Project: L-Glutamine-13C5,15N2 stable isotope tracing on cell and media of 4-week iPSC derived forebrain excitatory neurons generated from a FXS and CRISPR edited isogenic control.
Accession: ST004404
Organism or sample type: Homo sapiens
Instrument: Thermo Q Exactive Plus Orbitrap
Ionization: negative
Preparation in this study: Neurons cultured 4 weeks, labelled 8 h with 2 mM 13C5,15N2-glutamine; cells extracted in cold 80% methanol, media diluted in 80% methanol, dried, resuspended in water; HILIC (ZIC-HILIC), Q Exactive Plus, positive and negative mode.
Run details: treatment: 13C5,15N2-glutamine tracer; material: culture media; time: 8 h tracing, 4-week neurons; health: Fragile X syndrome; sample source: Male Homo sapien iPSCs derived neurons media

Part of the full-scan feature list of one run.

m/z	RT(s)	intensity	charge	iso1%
232.084	222	3.2e5	-	-
244.084	222	3.2e5	-	-
224.058	222	1.6e5	-	-
237.089	223	5.7e5	-	-
257.116	223	3.2e5	-	-
220.084	223	2.6e5	-	-
240.100	223	2.2e5	-	-
265.121	223	1.8e5	-	-
123.038	223	1.8e5	-	-
113.023	223	1.6e5	-	-
166.050	225	2.0e5	-	-
152.046	228	1.2e6	-	-
74.023	228	1.1e6	-	-
73.016	228	8.7e5	-	-
115.014	228	8.1e5	-	-
100.039	228	7.9e5	-	-
93.033	228	5.6e5	-	-
79.029	228	5.3e5	-	-
116.034	228	3.8e5	-	-
109.003	228	3.7e5	-	-
119.035	228	3.6e5	-	-
126.019	228	2.8e5	-	-
132.029	228	2.3e5	-	-
72.008	228	2.1e5	-	-
112.003	228	1.9e5	-	-
96.032	228	1.9e5	-	-
164.057	228	1.7e5	-	-
96.019	228	1.6e5	-	-
142.061	228	1.6e5	-	-
108.044	229	3.1e5	-	-
134.059	229	2.3e5	-	-
103.039	229	1.6e5	-	-
141.020	231	2.3e5	-	-
220.084	232	2.3e5	-	-
206.068	232	2.3e5	-	-
93.027	232	2.1e5	-	-
154.025	232	1.9e5	-	-
145.015	232	1.8e5	-	-
137.058	232	1.8e5	-	-
248.080	232	1.7e5	-	-
171.031	232	1.7e5	-	-
134.046	234	4.2e5	-	-
106.036	234	2.1e5	-	-
162.022	235	3.1e5	-	-
225.089	239	1.3e6	1	12
166.061	239	1.1e6	-	-
228.089	239	9.4e5	-	-
113.034	239	9.3e5	-	-
237.089	239	8.0e5	-	-
243.100	239	7.5e5	-	-
239.105	239	7.4e5	-	-
241.084	239	6.0e5	-	-
97.003	239	6.0e5	-	-
229.084	239	6.0e5	-	-
223.074	239	5.3e5	1	3
257.116	239	5.1e5	1	5
224.094	239	5.0e5	-	-
134.046	239	5.0e5	-	-
124.014	239	4.4e5	-	-
251.105	239	4.3e5	-	-
240.090	239	4.0e5	-	-
253.085	239	4.0e5	1	6
246.100	239	3.6e5	-	-
134.054	239	3.5e5	-	-
269.116	239	3.5e5	-	-
267.100	239	3.5e5	-	-
227.069	239	3.3e5	-	-
264.101	239	3.2e5	-	-
278.116	239	3.2e5	-	-
249.090	239	2.9e5	-	-
222.078	239	2.9e5	-	-
220.084	239	2.8e5	-	-
231.100	239	2.6e5	-	-
231.089	239	2.6e5	-	-
240.100	239	2.5e5	-	-
281.116	239	2.5e5	-	-
163.025	239	2.5e5	-	-
226.085	239	2.4e5	-	-
294.112	239	2.4e5	-	-
163.069	239	2.4e5	-	-
268.096	239	2.3e5	-	-
241.121	239	2.1e5	-	-
296.127	239	2.1e5	-	-
280.096	239	2.0e5	-	-
256.096	239	1.9e5	-	-
283.132	239	1.8e5	-	-
221.068	239	1.8e5	-	-
245.116	239	1.8e5	-	-
285.111	239	1.8e5	-	-
254.080	239	1.8e5	-	-
223.083	239	1.7e5	-	-
276.101	239	1.7e5	1	14
233.068	239	1.6e5	-	-
123.019	242	1.2e6	-	-
155.035	242	1.1e6	-	-
135.030	242	1.1e6	-	-
138.030	242	1.1e6	-	-
147.030	242	1.0e6	-	-
159.030	242	9.7e5	-	-
158.072	242	8.2e5	-	-
162.078	242	8.0e5	-	-
205.073	242	7.0e5	-	-
151.062	242	6.4e5	-	-
115.050	242	5.4e5	-	-
109.003	242	5.1e5	-	-
123.030	242	4.3e5	-	-
149.054	242	3.5e5	-	-
106.036	242	3.5e5	-	-
192.077	242	3.4e5	-	-
141.030	242	3.3e5	-	-
155.045	242	3.3e5	-	-
216.052	242	3.2e5	-	-
259.095	242	3.0e5	-	-
123.067	242	3.0e5	-	-
151.070	242	2.8e5	-	-
84.044	242	2.5e5	-	-
166.025	242	2.4e5	-	-
139.014	242	2.4e5	-	-
175.025	242	2.3e5	-	-
120.043	242	2.3e5	-	-
96.019	242	2.2e5	-	-
160.087	242	2.2e5	-	-
263.105	242	2.0e5	-	-
203.076	242	1.7e5	-	-
228.053	242	1.7e5	-	-
217.109	242	1.6e5	-	-
210.078	244	1.4e6	-	-
184.062	244	1.3e6	-	-
89.013	244	1.3e6	-	-
185.083	244	1.2e6	-	-
156.056	244	1.0e6	-	-
169.051	244	8.3e5	-	-
94.029	244	7.4e5	-	-
115.029	244	6.6e5	-	-
199.062	244	6.3e5	-	-
148.062	244	5.2e5	-	-
146.046	244	4.2e5	-	-
212.057	244	4.0e5	-	-
187.073	244	3.9e5	-	-
141.020	244	3.6e5	-	-
197.058	244	3.5e5	-	-
195.067	244	3.0e5	-	-
174.041	244	3.0e5	-	-
271.095	244	3.0e5	-	-
226.110	244	2.9e5	-	-
170.072	244	2.9e5	-	-
188.082	244	2.8e5	-	-
171.031	244	2.7e5	-	-
176.093	244	2.6e5	-	-
208.062	244	2.6e5	-	-
257.079	244	2.5e5	-	-
199.098	244	2.4e5	-	-
149.071	244	2.4e5	-	-
254.116	244	2.0e5	-	-
121.028	245	6.6e5	-	-
143.107	245	4.7e5	-	-
170.996	245	1.6e5	-	-
115.039	246	4.6e5	-	-
116.927	246	1.6e5	-	-
94.003	248	1.3e6	-	-
76.003	248	1.2e6	-	-
140.046	248	7.0e5	-	-
98.035	248	6.3e5	-	-
100.998	248	6.2e5	-	-
127.050	248	6.1e5	-	-
94.040	248	4.6e5	-	-
100.003	248	4.0e5	-	-
119.035	248	4.0e5	-	-
95.060	248	3.8e5	-	-
137.071	248	3.5e5	-	-
126.030	248	3.5e5	-	-
84.019	248	3.4e5	-	-
96.044	248	3.1e5	-	-
85.003	248	2.7e5	-	-
85.039	248	2.3e5	-	-
129.031	248	1.8e5	-	-
127.014	248	1.8e5	-	-
167.045	248	1.8e5	-	-
96.055	249	1.3e6	-	-
117.020	249	1.3e6	-	-
120.019	249	1.3e6	-	-
214.073	249	1.3e6	-	-
216.089	249	1.3e6	1	11
190.073	249	1.2e6	-	-
164.046	249	1.2e6	-	-
201.078	249	1.2e6	-	-
150.030	249	1.2e6	-	-
135.055	249	1.2e6	-	-
200.094	249	1.1e6	-	-
134.071	249	1.1e6	-	-
196.062	249	1.1e6	-	-
161.082	249	1.1e6	-	-
188.057	249	1.0e6	-	-
212.094	249	9.9e5	-	-
174.078	249	9.8e5	-	-
174.067	249	9.8e5	-	-
191.057	249	9.6e5	-	-
165.077	249	9.6e5	-	-
139.050	249	9.2e5	-	-
135.067	249	9.0e5	-	-
119.060	249	8.9e5	-	-
164.082	249	8.8e5	-	-
203.093	249	8.6e5	-	-
133.059	249	8.5e5	-	-
191.093	249	8.2e5	-	-
200.057	249	8.1e5	-	-
178.062	249	8.1e5	-	-
142.040	249	8.1e5	-	-
160.062	249	7.6e5	-	-
211.073	249	7.5e5	-	-
143.035	249	7.3e5	-	-
176.046	249	7.3e5	-	-
151.050	249	7.3e5	-	-
230.105	249	7.1e5	-	-
204.089	249	6.9e5	-	-
158.035	249	6.8e5	-	-
182.047	249	6.8e5	-	-
179.057	249	6.7e5	-	-
188.094	249	6.6e5	-	-
176.082	249	6.5e5	-	-
255.100	249	6.4e5	-	-
199.073	249	6.3e5	-	-
118.004	249	6.2e5	-	-
203.057	249	6.1e5	-	-
135.019	249	6.0e5	-	-
110.024	249	5.9e5	-	-
162.030	249	5.9e5	-	-
193.072	249	5.8e5	-	-
185.046	249	5.8e5	-	-
242.105	249	5.7e5	-	-
226.073	249	5.7e5	-	-
177.041	249	5.6e5	-	-
176.057	249	5.6e5	-	-
232.084	249	5.3e5	-	-
137.046	249	5.3e5	-	-
218.068	249	5.3e5	-	-
170.046	249	5.1e5	-	-
201.089	249	5.0e5	-	-
197.083	249	5.0e5	-	-
117.045	249	4.8e5	-	-
172.051	249	4.8e5	-	-
149.035	249	4.7e5	-	-
227.105	249	4.6e5	-	-
144.019	249	4.6e5	-	-
189.041	249	4.6e5	-	-
180.077	249	4.5e5	-	-
217.073	249	4.4e5	-	-
213.078	249	4.4e5	-	-
129.091	249	4.2e5	-	-
190.062	249	4.2e5	-	-
149.082	249	4.2e5	-	-
108.032	249	4.0e5	-	-
252.101	249	4.0e5	-	-
219.088	249	4.0e5	-	-
187.098	249	4.0e5	-	-
119.043	249	3.9e5	-	-
244.084	249	3.9e5	-	-
153.030	249	3.8e5	-	-
230.068	249	3.7e5	-	-
119.048	249	3.7e5	-	-
207.088	249	3.6e5	-	-
154.061	249	3.6e5	-	-
181.051	249	3.5e5	-	-
266.116	249	3.3e5	-	-
168.041	249	3.3e5	-	-
214.110	249	3.2e5	-	-
217.084	249	3.2e5	-	-
152.082	249	3.1e5	-	-
215.068	249	3.0e5	-	-
178.073	249	3.0e5	-	-
220.084	249	3.0e5	-	-
282.111	249	2.9e5	-	-
179.093	249	2.8e5	-	-
215.057	249	2.8e5	-	-
141.066	249	2.7e5	-	-
144.043	249	2.6e5	-	-
238.074	249	2.6e5	-	-
270.111	249	2.6e5	-	-
253.121	249	2.6e5	-	-
199.081	249	2.6e5	-	-
182.056	249	2.6e5	-	-
103.029	249	2.5e5	-	-
242.068	249	2.5e5	-	-
139.061	249	2.5e5	-	-
164.057	249	2.5e5	-	-
168.077	249	2.4e5	-	-
239.069	249	2.4e5	-	-
238.085	249	2.4e5	-	-
194.057	249	2.3e5	-	-
181.071	249	2.2e5	-	-
273.111	249	2.2e5	-	-
215.105	249	2.2e5	-	-
235.074	249	2.1e5	-	-
227.094	249	2.1e5	-	-
192.089	249	2.1e5	-	-
238.110	249	2.1e5	-	-
250.085	249	2.1e5	-	-
188.046	249	2.0e5	-	-
229.073	249	2.0e5	-	-
308.127	249	2.0e5	-	-
207.052	249	1.9e5	-	-
197.046	249	1.9e5	-	-
236.094	249	1.9e5	-	-
284.127	249	1.9e5	-	-
256.084	249	1.8e5	-	-
192.041	249	1.8e5	-	-
165.066	249	1.8e5	-	-
224.058	249	1.7e5	-	-
260.116	249	1.7e5	-	-
245.079	249	1.7e5	-	-
156.031	249	1.7e5	-	-
305.127	249	1.7e5	-	-
154.025	249	1.6e5	-	-
271.132	249	1.6e5	-	-
205.109	249	1.6e5	-	-
258.100	250	2.5e5	-	-
234.100	250	2.2e5	-	-
129.045	251	2.5e5	-	-
180.041	251	2.3e5	-	-
254.105	251	2.2e5	-	-
283.095	251	2.0e5	-	-
185.057	251	1.7e5	-	-
256.121	251	1.7e5	-	-
134.046	252	4.2e5	-	-
104.024	254	6.5e5	-	-
85.003	254	2.5e5	-	-
106.036	254	2.5e5	-	-
112.003	254	2.3e5	-	-
162.959	254	2.0e5	-	-
103.039	254	1.7e5	-	-
110.975	255	1.1e6	-	-
88.039	259	4.2e5	-	-
110.957	261	2.3e5	-	-
249.055	261	2.0e5	-	-
73.028	262	1.3e6	-	-
146.081	264	2.6e5	-	-
240.085	265	4.3e5	-	-
259.120	265	1.8e5	1	14
262.068	265	1.6e5	-	-
100.984	265	1.6e5	-	-
136.051	268	9.2e5	-	-
437.215	268	5.3e5	1	24
281.099	268	2.0e5	-	-
322.078	268	1.8e5	1	7
121.028	270	6.3e5	-	-
82.953	270	3.9e5	-	-
181.050	270	3.6e5	-	-
392.069	270	1.8e5	-	-
84.950	270	1.8e5	-	-
89.023	275	8.6e5	-	-
117.020	275	5.0e5	-	-
76.987	275	4.8e5	-	-
196.062	275	3.7e5	-	-
159.030	275	3.6e5	-	-
182.047	275	2.6e5	-	-
148.062	275	2.5e5	-	-
104.024	275	2.4e5	-	-
211.073	275	2.4e5	-	-
176.057	275	2.3e5	-	-
199.062	275	2.3e5	-	-
137.046	275	2.3e5	-	-
100.998	275	2.1e5	-	-
170.046	275	2.0e5	-	-
172.051	275	1.9e5	-	-
158.054	275	1.8e5	-	-
121.059	275	1.8e5	-	-
144.019	275	1.8e5	-	-
189.041	275	1.8e5	-	-
153.030	275	1.7e5	-	-
141.030	275	1.6e5	-	-
228.089	276	3.4e5	-	-
243.100	276	2.4e5	-	-
226.073	276	2.1e5	-	-
241.084	276	2.0e5	-	-
227.105	276	1.7e5	-	-
314.102	277	2.0e5	-	-
343.073	278	5.2e5	-	-
307.113	278	1.8e5	-	-
225.089	280	5.0e5	1	8
228.089	280	3.7e5	-	-
229.084	280	2.5e5	-	-
239.105	280	2.5e5	-	-
241.084	280	2.3e5	-	-
242.105	280	2.2e5	-	-
96.055	285	8.8e5	-	-
216.089	285	8.4e5	-	-
183.067	285	6.6e5	-	-
225.089	285	6.6e5	1	11
200.057	285	5.4e5	-	-
169.051	285	4.9e5	-	-
205.073	285	4.5e5	-	-
135.019	285	4.4e5	-	-
255.100	285	3.7e5	-	-
185.046	285	3.7e5	-	-
170.046	285	3.6e5	-	-
79.029	285	3.5e5	-	-
230.105	285	3.5e5	-	-
115.029	285	3.2e5	-	-
117.045	285	3.0e5	-	-
119.035	285	2.9e5	-	-
